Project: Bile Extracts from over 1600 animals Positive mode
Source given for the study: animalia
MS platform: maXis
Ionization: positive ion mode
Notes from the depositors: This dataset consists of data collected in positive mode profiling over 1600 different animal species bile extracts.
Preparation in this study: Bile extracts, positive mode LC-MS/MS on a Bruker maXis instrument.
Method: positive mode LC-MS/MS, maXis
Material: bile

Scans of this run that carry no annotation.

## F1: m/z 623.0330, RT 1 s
393.971[27] 413.976[15] 415.971[15] 455.984[22] 475.995[24] 477.988[39] 540.005[100] 541.009[14] 558.018[42] 623.031[94]

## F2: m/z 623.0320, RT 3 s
331.953[11] 393.970[25] 413.977[13] 415.971[17] 455.987[21] 475.991[21] 477.989[36] 540.005[100] 558.015[29] 623.032[92]

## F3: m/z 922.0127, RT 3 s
643.993[4] 789.959[3] 922.012[100]

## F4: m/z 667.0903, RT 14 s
191.078[19] 212.993[22] 221.017[33] 226.951[29] 228.965[27] 242.921[22] 621.942[17] 622.033[100] 623.003[19] 623.044[33]

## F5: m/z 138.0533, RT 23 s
110.032[61] 112.023[7] 119.036[100] 120.026[9] 136.057[11] 138.053[46]

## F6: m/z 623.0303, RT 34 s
351.955[15] 393.968[26] 413.975[18] 415.976[17] 455.985[18] 475.993[31] 477.990[35] 540.003[97] 558.016[35] 623.033[100]

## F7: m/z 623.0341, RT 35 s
351.952[11] 393.973[29] 413.975[17] 415.976[17] 455.986[14] 475.992[24] 477.984[39] 540.006[100] 558.015[39] 623.032[89]

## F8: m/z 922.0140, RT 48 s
110.054[6] 248.159[6] 270.219[6] 320.072[6] 355.130[7] 546.303[10] 581.202[6] 585.253[6] 790.004[6] 922.018[100]

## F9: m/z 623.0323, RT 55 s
331.953[15] 393.969[23] 413.972[17] 415.970[18] 455.983[22] 475.991[21] 477.989[44] 540.005[100] 558.016[35] 623.033[93]

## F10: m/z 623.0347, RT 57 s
393.969[26] 413.976[14] 415.971[17] 455.989[19] 475.993[22] 477.990[37] 540.005[100] 541.013[14] 558.017[29] 623.033[81]

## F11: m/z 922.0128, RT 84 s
254.114[4] 284.130[5] 300.130[5] 303.056[5] 412.284[4] 452.050[4] 499.201[5] 633.255[4] 922.012[100]

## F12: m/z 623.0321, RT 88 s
331.953[18] 393.972[24] 413.977[17] 415.970[14] 455.989[19] 475.995[26] 477.988[38] 540.007[100] 558.019[33] 623.033[93]

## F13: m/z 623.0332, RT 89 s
331.953[19] 393.968[25] 415.971[17] 455.984[22] 475.993[29] 477.990[45] 540.006[100] 541.012[16] 558.019[38] 623.034[94]

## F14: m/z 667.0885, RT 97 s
317.077[3] 356.157[4] 540.009[14] 621.853[3] 621.893[5] 621.942[8] 622.026[100] 623.015[13] 623.035[14] 624.043[3]

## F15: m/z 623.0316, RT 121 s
393.971[23] 413.977[16] 415.968[15] 455.987[22] 475.990[21] 477.989[40] 540.007[100] 541.003[13] 558.018[37] 623.032[85]

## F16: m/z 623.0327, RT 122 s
331.956[14] 393.973[23] 413.976[14] 415.970[14] 455.985[22] 475.991[24] 477.990[39] 540.005[100] 558.020[33] 623.031[94]

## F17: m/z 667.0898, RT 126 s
125.987[5] 393.965[11] 415.955[6] 477.989[6] 539.978[7] 540.011[11] 621.909[7] 622.025[100] 623.028[20] 624.039[6]

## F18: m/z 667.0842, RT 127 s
155.053[4] 194.077[4] 246.074[5] 250.116[4] 280.079[4] 330.179[5] 455.996[7] 539.979[11] 622.030[100] 623.025[13]

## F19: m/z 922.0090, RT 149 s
114.052[4] 231.074[4] 245.109[5] 385.099[4] 410.192[4] 464.230[4] 505.454[4] 790.028[5] 918.460[5] 922.018[100]

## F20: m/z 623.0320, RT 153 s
331.956[18] 393.968[27] 413.976[20] 415.972[13] 455.990[21] 475.991[29] 477.988[45] 540.007[100] 558.018[36] 623.030[92]

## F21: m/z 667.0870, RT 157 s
130.047[6] 388.142[8] 433.132[7] 539.982[10] 621.912[14] 622.029[100] 623.026[19] 623.326[11] 624.038[6] 624.335[6]

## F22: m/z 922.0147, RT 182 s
199.108[5] 213.116[5] 296.147[9] 313.148[7] 442.171[5] 534.129[4] 648.180[6] 790.004[5] 792.233[5] 922.018[100]

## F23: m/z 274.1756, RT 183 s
107.050[10] 115.084[100] 116.092[9] 127.087[7] 132.097[8] 143.079[15] 158.101[10] 174.009[8] 175.123[10] 211.140[34]

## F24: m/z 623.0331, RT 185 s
393.969[25] 413.977[19] 415.973[16] 455.988[20] 475.993[22] 477.988[39] 540.006[97] 541.011[13] 558.015[30] 623.031[100]

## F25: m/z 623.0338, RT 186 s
331.953[18] 393.970[22] 413.974[13] 415.971[19] 455.987[23] 475.993[26] 477.990[48] 540.005[100] 558.020[36] 623.032[97]

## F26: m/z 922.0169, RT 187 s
185.059[5] 226.123[4] 273.164[4] 281.123[6] 316.192[6] 338.148[4] 371.206[7] 418.166[6] 526.165[5] 922.019[100]

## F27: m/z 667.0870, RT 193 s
116.067[5] 129.103[11] 136.079[5] 175.071[6] 217.100[6] 332.108[6] 539.978[7] 540.016[15] 622.032[100] 623.046[9]

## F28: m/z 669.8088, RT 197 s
185.092[37] 201.122[14] 254.111[28] 272.124[26] 367.201[15] 409.172[13] 454.234[18] 621.908[12] 622.024[100] 623.026[22]

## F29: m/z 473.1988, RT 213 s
126.019[20] 129.100[10] 194.185[11] 223.163[9] 240.199[22] 266.210[13] 302.182[23] 330.173[100] 331.175[11] 348.186[13]

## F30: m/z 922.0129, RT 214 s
129.100[7] 145.062[10] 155.041[7] 256.171[8] 327.194[8] 355.129[8] 430.217[7] 502.243[7] 789.948[8] 922.025[100]

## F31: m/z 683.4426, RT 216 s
186.122[12] 214.118[100] 215.120[12] 244.165[63] 299.209[16] 327.201[70] 328.207[18] 357.248[11] 440.286[9] 683.444[24]

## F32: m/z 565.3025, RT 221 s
129.100[17] 197.131[12] 211.150[16] 251.178[57] 269.187[15] 279.204[15] 395.290[38] 413.302[100] 414.306[32] 431.317[25]

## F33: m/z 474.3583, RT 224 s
129.103[8] 131.089[9] 157.098[7] 185.135[8] 191.082[8] 196.106[7] 207.072[8] 227.130[8] 417.231[8] 474.355[100]

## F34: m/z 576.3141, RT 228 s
129.098[9] 159.105[8] 229.123[8] 395.300[9] 413.298[8] 431.323[12] 460.332[7] 478.347[10] 496.362[100] 497.366[27]

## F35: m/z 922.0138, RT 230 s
136.075[6] 185.082[8] 244.125[11] 356.160[6] 413.310[7] 416.175[7] 496.360[8] 540.184[7] 920.358[7] 922.008[100]

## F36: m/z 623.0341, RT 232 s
214.118[14] 393.969[27] 413.975[16] 415.969[14] 455.986[25] 475.995[23] 477.988[41] 540.005[100] 558.015[34] 623.032[96]

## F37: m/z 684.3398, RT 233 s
115.089[12] 120.079[12] 129.100[10] 175.115[9] 413.300[10] 602.357[12] 604.378[100] 605.318[9] 605.390[38] 606.385[11]

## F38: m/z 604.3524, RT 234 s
129.102[2] 395.291[3] 413.302[9] 505.311[4] 507.282[2] 509.356[4] 524.394[100] 525.395[26] 526.395[7] 601.231[2]

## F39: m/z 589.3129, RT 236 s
251.176[15] 395.293[16] 413.305[37] 414.308[13] 431.311[34] 432.319[13] 489.313[20] 490.318[14] 507.327[100] 508.330[45]

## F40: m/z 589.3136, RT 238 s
251.177[42] 311.208[20] 395.294[36] 413.303[100] 414.305[23] 431.312[17] 473.334[33] 489.311[17] 491.345[34] 509.359[24]

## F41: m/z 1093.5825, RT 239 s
395.293[27] 413.305[45] 431.314[91] 432.319[27] 449.323[100] 450.328[33] 462.267[75] 467.336[65] 480.276[47] 498.286[44]

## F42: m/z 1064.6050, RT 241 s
337.253[12] 415.317[8] 462.266[100] 463.270[28] 464.271[8] 480.275[57] 481.276[14] 498.288[46] 499.289[11] 516.297[22]

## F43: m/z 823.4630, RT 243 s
397.309[10] 415.319[92] 416.323[29] 433.329[100] 434.333[29] 451.341[17] 469.350[13] 495.276[12] 513.286[20] 531.297[9]

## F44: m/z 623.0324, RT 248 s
393.970[20] 413.977[14] 415.973[14] 455.985[17] 475.992[22] 477.990[41] 540.006[96] 541.011[12] 558.016[32] 623.032[100]

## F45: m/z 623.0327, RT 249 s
393.970[19] 413.976[15] 415.973[13] 455.987[16] 475.994[22] 477.989[43] 540.006[94] 541.009[12] 558.017[32] 623.031[100]

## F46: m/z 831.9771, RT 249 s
415.319[91] 416.324[26] 433.329[100] 434.334[28] 451.342[30] 469.350[57] 486.378[24] 491.333[22] 513.286[20] 566.334[29]

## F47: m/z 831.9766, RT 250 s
415.319[96] 416.322[29] 433.330[100] 434.334[31] 451.342[29] 469.350[57] 486.378[28] 491.332[22] 513.285[18] 566.334[28]

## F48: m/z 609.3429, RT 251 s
159.100[8] 253.193[23] 254.194[6] 379.300[13] 397.308[35] 398.315[11] 415.318[100] 416.320[31] 433.331[34] 434.332[14]

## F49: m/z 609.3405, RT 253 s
159.102[7] 253.195[23] 281.220[5] 379.299[9] 397.306[27] 398.312[9] 415.319[100] 416.323[26] 433.331[36] 434.332[9]

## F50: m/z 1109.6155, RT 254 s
415.319[60] 433.330[95] 469.351[64] 549.309[40] 566.335[93] 937.703[60] 938.709[37] 1017.661[100] 1018.663[54] 1039.643[36]

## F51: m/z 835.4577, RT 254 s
415.319[96] 416.323[32] 433.328[100] 434.334[33] 451.342[26] 469.352[46] 473.320[28] 491.332[43] 566.338[19] 571.290[17]

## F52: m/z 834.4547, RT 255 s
415.320[89] 416.321[28] 433.330[100] 434.333[28] 451.342[26] 469.353[45] 473.325[26] 486.376[17] 491.335[38] 566.337[21]

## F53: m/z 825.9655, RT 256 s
397.308[12] 415.319[96] 416.322[29] 433.329[100] 434.333[31] 451.339[16] 469.352[13] 495.277[10] 513.287[18] 531.296[8]

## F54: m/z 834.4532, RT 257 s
415.319[95] 416.323[27] 433.328[100] 434.331[32] 451.339[26] 469.351[44] 473.323[28] 491.331[43] 513.287[20] 571.289[19]

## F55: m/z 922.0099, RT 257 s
415.320[29] 416.325[9] 433.324[40] 434.328[11] 469.350[7] 491.324[12] 495.276[7] 513.290[9] 571.296[7] 922.014[100]

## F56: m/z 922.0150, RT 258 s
415.320[42] 416.318[14] 433.333[48] 434.334[17] 451.339[9] 469.352[8] 491.336[10] 513.290[11] 571.286[10] 922.013[100]

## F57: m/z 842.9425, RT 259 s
415.318[100] 416.324[36] 433.328[88] 434.330[25] 469.353[43] 473.325[30] 486.374[29] 491.336[44] 566.335[30] 571.288[31]

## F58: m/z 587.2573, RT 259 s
253.193[2] 473.318[2] 491.343[4] 539.236[3] 551.227[4] 557.992[2] 569.240[9] 570.222[2] 571.249[3] 587.254[100]

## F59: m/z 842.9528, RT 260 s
415.321[100] 416.323[27] 433.330[88] 434.332[28] 451.337[21] 469.351[46] 473.325[35] 491.328[31] 566.333[39] 571.293[27]

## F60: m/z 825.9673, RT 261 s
397.309[12] 415.319[96] 416.322[29] 433.329[100] 434.333[32] 451.340[16] 469.350[14] 495.277[11] 513.287[20] 531.298[9]

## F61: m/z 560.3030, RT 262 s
253.194[11] 397.306[19] 415.318[63] 416.320[24] 433.333[29] 434.327[9] 473.323[45] 474.321[10] 491.332[100] 492.336[32]

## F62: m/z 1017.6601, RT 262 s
287.203[10] 379.290[18] 397.307[25] 415.323[100] 416.323[38] 433.330[86] 434.338[29] 451.336[22] 452.349[11] 469.351[23]

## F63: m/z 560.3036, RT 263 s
253.195[16] 397.309[26] 415.319[63] 416.328[16] 433.329[25] 473.322[47] 474.332[13] 491.334[100] 492.338[29] 493.339[9]

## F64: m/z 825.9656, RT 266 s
397.308[12] 415.319[100] 416.323[29] 433.330[100] 434.332[29] 451.342[16] 469.351[14] 495.277[11] 513.285[18] 531.297[9]

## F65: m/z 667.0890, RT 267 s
171.113[3] 393.967[4] 475.990[5] 477.990[3] 540.008[10] 541.008[4] 621.832[4] 621.888[3] 622.027[100] 623.029[14]

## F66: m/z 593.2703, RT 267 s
142.939[10] 147.119[5] 253.194[11] 379.298[8] 459.293[9] 491.325[6] 590.262[5] 591.213[7] 591.250[11] 593.271[100]

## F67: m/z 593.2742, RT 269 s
142.937[10] 253.193[4] 379.306[5] 459.288[5] 473.330[4] 477.290[4] 515.338[6] 587.251[6] 591.251[8] 593.276[100]

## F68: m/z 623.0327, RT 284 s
331.952[17] 393.969[22] 413.977[15] 455.984[19] 475.998[22] 477.989[35] 540.005[100] 541.000[14] 558.019[35] 623.030[97]

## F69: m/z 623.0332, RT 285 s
331.954[15] 393.970[27] 413.303[30] 413.977[16] 455.988[19] 475.994[24] 477.989[43] 540.008[90] 558.016[36] 623.032[100]

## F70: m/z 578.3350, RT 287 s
251.178[35] 252.183[10] 279.215[10] 377.281[7] 395.292[37] 396.297[13] 413.303[100] 414.308[31] 431.312[15] 432.319[7]

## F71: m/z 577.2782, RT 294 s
142.938[17] 145.059[7] 148.002[11] 251.179[11] 395.297[9] 413.302[28] 414.309[8] 455.309[25] 457.326[7] 577.280[100]

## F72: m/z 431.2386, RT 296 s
107.083[52] 109.100[55] 145.100[45] 157.102[48] 185.125[42] 211.149[100] 213.168[44] 253.194[60] 255.214[47] 429.227[60]

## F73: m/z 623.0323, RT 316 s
331.953[20] 393.974[20] 415.970[19] 455.986[20] 475.994[24] 477.990[41] 540.003[100] 541.009[19] 558.015[30] 623.031[99]

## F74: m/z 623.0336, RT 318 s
331.954[14] 393.968[21] 413.973[16] 415.973[17] 455.984[21] 475.995[21] 477.990[41] 540.005[94] 558.018[29] 623.033[100]

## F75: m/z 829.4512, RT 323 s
415.243[34] 416.244[8] 417.247[2] 437.192[100] 438.195[26] 439.198[3]

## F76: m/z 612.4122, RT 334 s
109.101[18] 161.131[18] 177.165[20] 255.212[21] 271.199[19] 273.217[31] 365.316[48] 383.329[100] 384.332[32] 401.342[23]

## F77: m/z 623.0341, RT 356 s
331.958[14] 393.966[15] 413.978[22] 455.987[29] 475.992[26] 477.991[40] 540.002[100] 541.004[15] 558.010[27] 623.034[90]

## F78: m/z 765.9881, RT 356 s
104.106[35] 148.984[6] 184.072[37] 395.217[14] 459.246[34] 496.347[7] 497.340[6] 518.318[100] 519.245[7] 519.323[19]

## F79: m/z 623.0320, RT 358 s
393.972[30] 413.976[18] 415.970[15] 455.986[28] 475.989[23] 477.987[46] 540.007[100] 541.014[13] 558.014[35] 623.029[87]

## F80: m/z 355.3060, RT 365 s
138.082[9] 140.110[8] 159.116[9] 226.246[11] 240.273[15] 252.266[28] 295.273[100] 296.276[14] 321.236[7] 336.333[8]

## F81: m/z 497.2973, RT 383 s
104.106[34] 125.000[10] 155.005[2] 168.007[5] 184.072[100] 185.072[4] 186.081[3] 224.028[8] 313.268[33] 314.273[9]

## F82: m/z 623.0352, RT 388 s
184.071[34] 331.953[20] 393.968[23] 413.977[20] 455.988[26] 475.998[26] 477.990[47] 540.007[100] 558.013[32] 623.032[75]

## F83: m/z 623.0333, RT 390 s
184.073[20] 331.952[19] 393.967[23] 413.977[17] 455.989[18] 475.993[30] 477.987[42] 540.008[100] 558.018[44] 623.033[100]

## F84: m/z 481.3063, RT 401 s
98.954[6] 104.103[8] 165.093[11] 184.071[39] 185.081[6] 224.037[10] 310.309[100] 311.315[15] 341.271[6] 341.311[14]

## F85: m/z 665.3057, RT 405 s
135.003[14] 155.007[29] 184.076[46] 339.223[10] 339.288[100] 340.294[22] 341.305[16] 351.232[13] 351.255[18] 622.026[65]

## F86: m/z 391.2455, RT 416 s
149.025[7] 175.115[6] 184.078[6] 348.315[8] 349.197[32] 389.240[5] 391.242[100]

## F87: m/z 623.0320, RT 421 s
186.074[12] 393.971[22] 413.974[19] 415.962[15] 455.991[16] 475.996[28] 477.992[42] 540.005[100] 558.017[32] 623.034[97]

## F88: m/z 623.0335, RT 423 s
186.076[12] 331.957[14] 393.970[23] 413.974[13] 455.993[20] 475.990[19] 477.985[35] 540.006[100] 558.017[35] 623.032[82]

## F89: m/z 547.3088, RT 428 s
120.966[15] 189.988[14] 195.000[27] 207.013[27] 341.305[88] 342.308[22] 443.252[13] 461.262[100] 462.267[27] 530.291[24]

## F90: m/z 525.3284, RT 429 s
98.984[10] 104.105[8] 155.012[23] 168.006[4] 184.072[28] 224.032[34] 267.267[4] 341.303[100] 342.305[32] 343.315[4]

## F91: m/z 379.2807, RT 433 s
134.056[6] 159.121[8] 297.187[6] 307.149[6] 339.221[12] 363.287[7] 377.269[12] 379.284[100]

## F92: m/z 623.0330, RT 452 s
331.958[15] 393.970[24] 413.982[14] 455.985[17] 475.990[21] 477.992[32] 540.005[100] 541.009[12] 558.016[27] 623.028[83]

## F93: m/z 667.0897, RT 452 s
184.075[11] 335.257[10] 359.257[5] 365.310[7] 478.012[10] 540.006[15] 622.027[100] 623.039[24] 664.504[6] 665.361[6]

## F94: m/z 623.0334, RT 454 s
393.968[26] 413.974[17] 415.970[15] 455.986[23] 475.991[24] 477.985[33] 540.007[100] 540.994[13] 558.028[24] 623.032[90]

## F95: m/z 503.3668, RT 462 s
106.986[5] 228.134[5] 444.676[5] 446.283[5] 485.360[17] 486.333[6] 501.497[5] 503.366[100]

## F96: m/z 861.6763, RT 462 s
184.072[30] 185.076[4] 226.949[4] 381.299[10] 485.362[11] 486.356[5] 503.238[5] 503.369[100] 504.368[35] 505.375[6]

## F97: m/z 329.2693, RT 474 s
124.998[11] 184.016[3] 184.073[100] 185.071[6] 228.229[5] 250.250[2] 264.223[10] 264.268[40] 265.268[14] 266.268[2]

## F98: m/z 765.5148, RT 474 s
146.983[21] 184.070[11] 514.457[85] 515.458[38] 638.452[100] 639.454[41] 640.466[6] 697.526[54] 698.458[7] 698.526[17]

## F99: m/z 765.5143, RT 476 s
146.984[28] 184.072[9] 514.457[100] 515.457[52] 516.470[9] 638.450[98] 639.448[39] 697.525[66] 698.532[27] 699.522[12]

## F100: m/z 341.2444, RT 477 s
125.002[20] 131.081[8] 175.119[5] 184.072[100] 185.075[15] 186.081[10] 264.267[55] 265.268[28] 266.273[7] 269.219[7]
